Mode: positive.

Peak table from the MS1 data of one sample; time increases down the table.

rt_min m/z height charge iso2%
16.35 698.644 3.6e1 - -
16.35 611.636 3.5e1 - -
16.35 678.679 6.6e1 - -
16.35 635.635 5.7e1 - -
16.35 584.611 3.9e1 - -
16.35 102.091 2.6e1 - -
16.35 613.637 2.5e1 - -
16.35 140.999 2.2e1 - -
16.36 526.536 6.0e1 - -
16.36 589.547 5.9e1 - -
16.36 690.681 5.5e1 - -
16.36 549.521 5.2e1 - -
16.36 659.614 4.7e1 - -
16.36 627.548 4.4e1 - -
16.36 684.646 4.4e1 - -
16.36 170.101 1.9e1 - -
16.36 149.934 1.8e1 - -
16.37 674.654 6.8e1 - -
16.37 647.631 5.6e1 - -
16.37 563.536 5.3e1 - -
16.37 714.680 3.4e1 - -
16.37 641.579 3.4e1 - -
16.37 685.638 3.2e1 - -
16.37 486.511 2.1e1 - -
16.37 326.878 1.8e1 - -
16.37 491.435 1.7e1 - -
16.37 702.876 1.6e1 - -
16.37 750.746 1.6e1 - -
16.37 170.096 1.6e1 - -
16.37 327.252 1.4e1 - -
16.38 651.666 4.0e1 - -
16.38 584.505 2.8e1 - -
16.38 498.898 2.6e1 - -
16.38 710.656 2.3e1 - -
16.38 768.730 1.9e1 - -
16.38 784.793 1.4e1 - -
16.39 609.621 6.7e1 - -
16.39 265.966 6.2e1 - -
16.39 642.592 5.9e1 - -
16.39 539.527 5.7e1 - -
